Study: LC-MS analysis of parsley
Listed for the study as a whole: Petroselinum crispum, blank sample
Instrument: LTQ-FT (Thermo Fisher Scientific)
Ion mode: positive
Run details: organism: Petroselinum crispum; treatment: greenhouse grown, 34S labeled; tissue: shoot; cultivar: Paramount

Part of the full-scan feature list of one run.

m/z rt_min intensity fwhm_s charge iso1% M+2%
526.2206 100.96 3.5e4 33 - - -
650.0397 100.96 3.1e4 31 - - -
613.9220 100.96 2.9e4 23 - - -
480.4656 100.96 2.7e4 14 - - -
552.5313 100.96 2.4e4 31 - - -
736.7061 100.96 2.3e4 32 - - -
905.4576 100.99 7.7e4 12 1 41 20
526.2092 101.06 2.5e4 33 - - -
650.0172 101.06 2.4e4 9 - - -
613.9063 101.06 2.4e4 8 - - -
580.3284 101.09 4.9e4 13 1 30 -
617.4218 101.12 7.4e4 15 - - -
601.4276 101.12 3.2e4 13 1 63 -
583.4164 101.12 2.5e4 15 1 43 -
845.4579 101.18 4.0e4 13 1 50 -
480.4611 101.18 2.6e4 18 - - -
823.4760 101.21 6.1e4 13 1 47 -
452.2441 101.25 1.1e5 12 1 28 -
280.2638 101.28 2.4e4 12 - - -
801.4307 101.40 9.8e4 13 1 39 8
581.6346 101.40 4.2e4 15 - - -
650.0601 101.40 3.7e4 7 - - -
689.3984 101.40 3.2e4 13 1 28 -
736.7324 101.40 2.7e4 11 - - -
796.4156 101.40 2.7e4 18 - - -
824.5071 101.40 2.3e4 13 1 47 -
526.2260 101.43 4.5e4 25 - - -
552.5370 101.43 3.2e4 32 - - -
810.4911 101.43 3.1e4 15 1 56 -
797.4178 101.43 2.8e4 15 - - -
736.7174 101.43 2.8e4 9 - - -
1105.0483 101.43 2.3e4 20 - - -
375.2688 101.46 5.5e4 14 1 27 -
205.1953 101.46 4.9e4 16 1 14 -
866.5184 101.46 2.5e4 13 1 41 -
815.4378 101.53 2.7e4 11 1 37 -
601.4276 101.55 4.7e4 16 - - -
405.2069 101.55 2.4e4 12 - - -
599.4113 101.58 1.1e5 23 1 30 -
617.4220 101.58 7.4e4 21 - - -
526.2164 101.58 3.1e4 12 - - -
581.6061 101.58 2.8e4 12 - - -
650.0277 101.58 2.4e4 12 - - -
613.9282 101.61 3.8e4 25 - - -
785.4839 101.61 2.8e4 12 1 46 -
613.9154 101.61 2.6e4 12 - - -
583.4163 101.61 2.6e4 15 1 43 -
583.4375 101.64 9.0e4 12 1 36 -
336.3266 101.64 7.3e4 15 1 26 -
526.2314 101.64 3.8e4 9 - - -
480.4734 101.64 3.0e4 7 - - -
552.5427 101.64 2.8e4 10 - - -
736.7169 101.64 2.4e4 12 - - -
645.3718 101.67 8.5e4 12 1 26 -
766.4646 101.67 7.4e4 11 1 45 -
581.6172 101.67 5.1e4 23 - - -
780.4821 101.67 5.1e4 12 1 35 -
822.4919 101.67 4.5e4 11 1 46 -
836.5081 101.67 4.1e4 11 1 43 -
600.4131 101.67 4.1e4 20 - - -
690.6672 101.67 3.8e4 21 - - -
1381.2851 101.67 3.0e4 20 - - -
819.4937 101.67 2.4e4 11 1 33 -
550.3180 101.70 3.6e4 15 1 28 -
267.2109 101.70 2.9e4 14 1 31 -
643.5895 101.73 9.5e4 17 1 36 10
666.6059 101.73 8.8e4 15 1 41 11
581.6441 101.73 5.4e4 15 - - -
526.2491 101.73 5.2e4 15 - - -
613.9572 101.73 4.5e4 13 - - -
650.0718 101.73 4.2e4 9 - - -
480.4900 101.73 3.8e4 15 - - -
690.6992 101.73 3.7e4 13 - - -
552.5633 101.73 3.6e4 9 - - -
409.3054 101.73 2.6e4 22 - - -
442.0518 101.73 2.6e4 17 - - -
653.5745 101.73 2.5e4 17 1 33 -
334.8901 101.73 2.3e4 7 - - -
393.2795 101.76 1.1e5 12 1 28 -
1068.8440 101.76 8.8e4 105 1 65 -
1070.8004 101.76 3.9e4 96 1 70 27
203.1797 101.76 3.8e4 15 1 24 -
705.5658 101.76 3.0e4 10 1 52 -
526.2617 101.78 2.8e4 7 - - -
581.6544 101.78 2.6e4 12 - - -
702.2165 101.81 7.6e4 20 1 42 31
526.2411 101.81 4.9e4 20 - - -
1073.8676 101.81 4.2e4 83 - - -
613.9423 101.81 3.9e4 28 - - -
442.0450 101.81 2.4e4 15 - - -
581.6314 101.84 5.1e4 27 - - -
650.0557 101.84 4.4e4 27 - - -
480.4822 101.84 3.4e4 18 - - -
792.4811 101.86 6.7e4 12 1 45 -
778.4656 101.86 6.2e4 12 1 37 -
711.4344 101.86 4.3e4 15 - - -
758.5180 101.86 3.7e4 55 - - -
1381.3222 101.86 3.1e4 28 - - -
736.7270 101.86 3.0e4 20 - - -
1105.0701 101.86 2.5e4 23 - - -
775.4662 101.86 2.3e4 10 1 51 -
736.4544 101.89 8.1e4 12 1 37 -
552.5511 101.89 3.2e4 17 - - -
442.0401 101.89 2.3e4 13 - - -
580.3291 101.92 4.7e4 10 1 42 -
824.5566 101.98 4.9e4 15 1 43 -
796.5245 101.98 4.8e4 11 1 42 -
1088.6430 101.98 2.4e4 22 - - -
526.2349 102.05 4.3e4 20 - - -
480.4754 102.05 3.2e4 22 - - -
132.8822 102.05 2.4e4 6 - - -
619.4332 102.05 2.3e4 9 - - -
526.2270 102.08 4.4e4 15 - - -
650.0400 102.08 4.2e4 12 - - -
613.9278 102.08 4.1e4 12 - - -
690.6658 102.08 3.2e4 13 - - -
736.7103 102.08 2.9e4 22 - - -
1381.2868 102.08 2.8e4 17 - - -
706.4071 102.08 2.5e4 12 1 32 -
748.4546 102.11 6.9e4 14 1 35 -
485.2790 102.11 2.8e4 10 - - -
734.4389 102.14 7.2e4 12 1 36 -
685.3029 102.14 6.2e4 12 1 27 11
744.5080 102.14 6.1e4 30 - - -
526.2142 102.14 3.5e4 13 - - -
613.9143 102.14 2.7e4 18 - - -
664.4297 102.14 2.6e4 14 1 54 -
667.4067 102.17 6.1e4 14 1 11 -
780.5315 102.20 3.1e4 15 1 54 -
702.4818 102.20 2.8e4 15 1 57 -
799.4441 102.26 3.4e4 10 1 62 -
581.6407 102.28 4.3e4 17 - - -
526.2470 102.28 4.0e4 17 - - -
650.0676 102.28 4.0e4 14 - - -
745.5118 102.28 3.2e4 27 - - -
552.5589 102.28 2.9e4 12 - - -
505.3329 102.28 2.8e4 25 - - -
124.0764 102.28 2.3e4 10 - - -
792.5298 102.28 2.3e4 11 1 40 -
761.4873 102.31 1.1e5 11 1 45 9
783.4697 102.31 5.0e4 11 1 57 -
526.2356 102.34 5.7e4 8 - - -
752.4505 102.34 4.8e4 13 - - -
641.2602 102.34 4.4e4 12 1 17 -
690.6790 102.34 4.1e4 8 - - -
552.5448 102.34 4.0e4 28 - - -
736.7184 102.34 3.5e4 29 - - -
441.2529 102.34 2.9e4 8 - - -
687.4131 102.34 2.9e4 10 1 37 -
673.3971 102.34 2.7e4 12 1 35 -
1105.0547 102.34 2.5e4 18 - - -
620.4056 102.34 2.3e4 15 1 46 37
613.9349 102.36 5.1e4 15 - - -
526.2282 102.36 4.4e4 8 - - -
124.0765 102.36 4.1e4 10 - - -
531.3033 102.36 4.0e4 12 - - -
624.3626 102.36 4.0e4 10 - - -
442.0354 102.36 2.5e4 10 - - -
850.0556 102.36 2.4e4 23 - - -
690.6660 102.39 3.6e4 10 - - -
581.6138 102.42 5.3e4 16 - - -
480.4616 102.42 3.4e4 13 - - -
581.5965 102.45 5.8e4 10 - - -
650.0219 102.45 5.5e4 10 - - -
613.9105 102.45 5.1e4 7 - - -
690.6461 102.45 4.3e4 7 - - -
736.6866 102.45 4.0e4 8 - - -
617.4222 102.45 3.8e4 10 - - -
850.0183 102.45 2.6e4 10 - - -
480.4480 102.45 2.5e4 7 - - -
650.0082 102.45 2.3e4 10 - - -
442.0175 102.45 2.3e4 7 - - -
618.4307 102.48 8.5e4 19 1 39 -
401.2848 102.50 5.0e4 11 - - -
780.5304 102.50 2.5e4 10 - - -
866.5459 102.53 5.9e4 13 - - -
526.2204 102.53 5.0e4 30 - - -
115.2708 102.53 3.4e4 11 - - -
552.5277 102.53 3.3e4 20 - - -
796.5240 102.53 2.5e4 11 1 43 -
442.0265 102.53 2.4e4 36 - - -
708.4230 102.55 9.2e4 13 1 28 -
526.2138 102.55 3.2e4 10 - - -
613.9392 102.58 3.6e4 31 - - -
480.4758 102.58 3.1e4 13 - - -
632.4066 102.60 6.5e4 12 1 17 -
526.2264 102.60 5.8e4 21 - - -
650.0376 102.60 5.5e4 34 - - -
487.2767 102.60 5.1e4 13 1 29 -
613.9250 102.60 5.1e4 22 - - -
597.2388 102.60 4.9e4 14 1 16 -
552.5366 102.60 4.3e4 14 - - -
581.2666 102.60 3.9e4 12 3 87 -
559.3171 102.60 3.9e4 10 - - -
736.7076 102.60 3.9e4 46 - - -
480.4659 102.60 3.9e4 57 - - -
629.3707 102.60 3.6e4 12 - - -
1381.2819 102.60 3.5e4 36 - - -
617.3704 102.60 3.3e4 12 - - -
470.2647 102.60 3.2e4 11 - - -
553.2967 102.60 2.9e4 16 - - -
850.0409 102.60 2.7e4 40 - - -
590.3255 102.60 2.4e4 10 - - -
577.3592 102.63 9.0e4 12 1 26 -
580.3367 102.63 4.6e4 14 1 10 -
643.3864 102.63 3.9e4 12 1 28 -
115.2709 102.63 3.4e4 12 - - -
397.2262 102.63 2.6e4 12 - - -
576.3760 102.66 3.2e4 12 1 26 17
986.5991 102.69 2.9e4 15 1 48 -
607.2573 102.72 9.2e4 10 1 31 -
352.3216 102.72 5.7e4 10 1 24 -
526.2428 102.72 3.5e4 21 - - -
822.5404 102.75 8.9e4 21 1 39 -
867.5476 102.75 3.0e4 12 1 36 -
733.4533 102.75 2.4e4 12 1 41 -
602.4348 102.78 3.8e4 8 - - -
778.5131 102.80 2.8e4 11 - - -
533.2872 102.80 2.3e4 6 - - -
547.3312 102.83 1.1e5 16 - - -
426.2403 102.83 2.6e4 14 - - -
789.3246 102.83 2.3e4 45 - - -
581.5950 102.85 5.5e4 12 - - -
526.2093 102.85 5.0e4 6 - - -
613.9126 102.85 4.7e4 23 - - -
736.6823 102.85 3.1e4 8 - - -
442.0151 102.85 2.5e4 12 - - -
533.3304 102.88 5.8e4 11 1 19 -
526.2471 102.88 4.7e4 8 - - -
581.6403 102.88 4.6e4 8 - - -
942.5721 102.88 4.5e4 15 1 51 25
585.3435 102.88 3.8e4 11 - - -
537.2447 102.88 3.8e4 13 - - -
613.9505 102.88 3.8e4 23 - - -
480.4843 102.88 3.4e4 9 - - -
546.3037 102.88 3.2e4 13 - - -
599.3593 102.88 3.0e4 11 1 23 -
602.3414 102.88 3.0e4 11 - - -
736.7376 102.88 2.8e4 8 - - -
106.4652 102.88 2.6e4 8 - - -
615.3541 102.88 2.3e4 13 - - -
589.3793 102.88 2.2e4 13 - - -
533.3020 102.91 7.7e4 11 - - -
443.2501 102.91 6.4e4 11 - - -
573.3434 102.91 6.4e4 11 1 15 -
650.0642 102.91 4.2e4 14 - - -
536.3104 102.91 2.8e4 13 1 19 -
546.3188 102.94 5.7e4 13 - - -
535.3108 102.94 3.7e4 13 - - -
581.6163 102.96 4.8e4 14 - - -
480.4688 102.96 3.3e4 20 - - -
480.4591 102.99 2.8e4 14 - - -
740.4967 103.02 3.6e4 15 1 50 -
529.2727 103.05 1.1e5 9 1 31 -
1003.6111 103.05 7.8e4 9 1 62 28
473.3060 103.05 7.1e4 10 1 34 -
397.2380 103.05 3.0e4 10 1 28 -
736.6973 103.05 2.6e4 30 - - -
379.2274 103.05 2.4e4 10 - - -
898.5444 103.08 6.4e4 15 1 48 19
998.6543 103.08 3.7e4 9 1 59 -
549.3702 103.08 3.1e4 12 1 29 -
578.3856 103.08 2.3e4 10 1 48 -
581.6387 103.11 4.0e4 12 - - -
526.2458 103.11 3.6e4 14 - - -
822.5397 103.14 6.4e4 19 1 47 -
602.4352 103.14 3.8e4 10 1 45 -
581.5940 103.14 2.5e4 15 - - -
526.2058 103.14 2.3e4 13 - - -
503.3035 103.16 5.7e4 8 - - -
399.2237 103.19 4.6e4 14 - - -
526.2083 103.19 2.6e4 7 - - -
509.2089 103.19 2.4e4 14 - - -
1381.2613 103.19 2.3e4 22 - - -
544.3531 103.22 9.8e4 14 1 18 10
494.2439 103.22 6.6e4 12 - - -
517.3193 103.22 5.9e4 14 - - -
510.2178 103.22 5.2e4 12 - - -
529.3171 103.22 2.8e4 10 - - -
552.5297 103.22 2.7e4 31 - - -
491.2849 103.22 2.6e4 9 - - -
489.2664 103.22 2.3e4 12 - - -
502.2948 103.25 3.6e4 14 - - -
536.3960 103.28 2.9e4 19 1 33 -
563.2670 103.30 8.5e4 18 1 34 -
854.5175 103.30 7.9e4 15 1 40 -
613.9506 103.30 2.4e4 11 - - -
796.5232 103.33 2.9e4 11 1 37 -
834.5433 103.36 4.4e4 40 1 44 -
836.5388 103.40 9.5e4 39 1 38 -
581.6300 103.43 3.5e4 11 - - -
613.9418 103.43 3.0e4 11 - - -
656.3810 103.43 2.5e4 9 1 38 -
552.5489 103.43 2.3e4 20 - - -
205.1950 103.46 2.4e4 10 - - -
617.4043 103.49 7.1e4 15 1 38 9
655.3783 103.49 7.1e4 13 1 40 14
526.2600 103.49 2.4e4 13 - - -
810.4911 103.55 7.0e4 16 1 37 9
500.3265 103.55 3.0e4 8 - - -
613.9317 103.55 2.9e4 10 - - -
449.2192 103.59 1.2e5 14 1 14 8
445.2631 103.59 1.1e5 12 1 18 17
465.1932 103.59 1.0e5 12 1 14 17
472.2951 103.59 1.0e5 14 1 15 11
458.2794 103.59 9.3e4 14 1 15 9
633.4171 103.59 4.3e4 54 1 45 14
600.4281 103.59 3.7e4 11 - - -
650.0665 103.59 3.1e4 21 - - -
782.5451 103.59 2.7e4 14 1 49 -
690.6946 103.59 2.6e4 21 - - -
1381.3338 103.59 2.5e4 34 - - -
552.5626 103.59 2.4e4 27 - - -
736.7397 103.59 2.4e4 17 - - -
480.4879 103.59 2.4e4 28 - - -
581.6364 103.62 4.4e4 14 - - -
526.2411 103.62 4.2e4 10 - - -
650.0594 103.62 3.8e4 14 - - -
613.9483 103.62 3.6e4 14 - - -
581.6437 103.62 3.4e4 17 - - -
480.4811 103.62 3.2e4 12 - - -
690.6856 103.62 2.9e4 10 - - -
552.5558 103.62 2.7e4 15 - - -
736.7290 103.62 2.6e4 13 - - -
600.4300 103.65 6.4e4 10 - - -
526.2494 103.65 3.4e4 15 - - -
650.0733 103.65 2.7e4 13 - - -
649.4121 103.69 3.6e4 42 - - -
631.4016 103.69 3.0e4 46 1 42 -
597.3959 103.69 2.5e4 37 1 61 -
526.2275 103.75 3.4e4 34 - - -
613.9274 103.75 3.1e4 36 - - -
537.1660 103.75 2.8e4 21 - - -
480.4702 103.75 2.6e4 27 - - -
736.7090 103.75 2.3e4 32 - - -
746.5231 103.78 3.9e4 27 1 45 -
536.1668 103.81 8.7e4 31 1 8 23
766.4648 103.81 4.8e4 15 1 56 -
581.6073 103.81 2.7e4 28 - - -
613.9347 103.81 2.7e4 27 - - -
613.9167 103.84 2.3e4 29 - - -
557.0963 103.87 4.2e4 37 1 35 37
581.6198 103.87 3.5e4 46 - - -
690.6680 103.87 2.4e4 30 - - -
650.0436 103.90 3.3e4 44 - - -
822.5399 103.90 3.2e4 20 1 45 -
552.5382 103.90 2.4e4 44 - - -
661.4121 103.93 5.0e4 42 1 40 -
599.4389 103.93 2.4e4 18 1 42 55
602.4296 103.97 9.1e4 16 1 19 -
600.4272 103.97 4.7e4 17 1 27 -
526.2175 103.97 2.6e4 28 - - -
650.0267 103.97 2.3e4 18 - - -
119.8846 103.97 2.3e4 14 - - -
722.4380 104.07 2.8e4 17 1 41 -
645.4172 104.16 4.7e4 44 1 48 11
780.5290 104.16 4.0e4 16 1 40 13
808.5600 104.19 6.6e4 16 1 45 14
581.6286 104.19 3.0e4 25 - - -
526.2368 104.19 2.7e4 23 - - -
459.3266 104.26 2.4e4 14 1 30 -
947.5171 104.29 3.6e4 30 1 44 -
581.6432 104.33 3.0e4 20 - - -
996.6295 104.36 2.5e4 22 1 70 29
931.5425 104.39 4.1e4 32 - - -
926.5434 104.39 3.2e4 28 1 49 17
526.2451 104.39 2.8e4 26 - - -
650.0630 104.39 2.6e4 28 - - -
1010.6452 104.39 2.5e4 20 1 50 -
613.9495 104.39 2.4e4 28 - - -
487.3216 104.43 8.6e4 16 1 34 6
606.4168 104.43 7.7e4 14 1 38 7
563.3858 104.43 6.7e4 18 1 35 -
592.4013 104.43 5.9e4 14 1 42 -
578.4221 104.43 2.6e4 18 1 45 -
581.6346 104.43 2.2e4 22 - - -
543.2885 104.46 1.2e5 18 1 32 8
411.2537 104.46 5.4e4 14 1 25 -
522.3592 104.46 3.5e4 16 1 34 -
393.2431 104.46 3.2e4 14 1 34 -
1047.6163 104.46 2.7e4 14 1 72 32
565.4057 104.63 4.6e4 20 1 50 -
371.2222 104.66 2.5e4 12 - - -
629.4218 104.73 2.5e4 15 1 33 -
811.4988 104.87 3.1e4 13 1 52 -
789.5170 104.87 2.4e4 13 1 58 -
526.2338 104.91 2.3e4 40 - - -
507.3476 104.95 9.8e4 8 - - -
834.5420 104.95 7.6e4 21 1 40 -
704.4962 104.95 2.6e4 8 1 42 -
581.6259 104.95 2.5e4 39 - - -
651.1372 105.09 5.5e4 8 1 27 4
782.5710 105.09 4.4e4 11 1 48 -
748.1028 105.09 2.8e4 6 - - -
613.0515 105.12 3.9e4 8 1 27 -
1221.9914 105.30 4.2e4 15 1 27 -
1321.9856 105.30 3.6e4 15 1 29 -
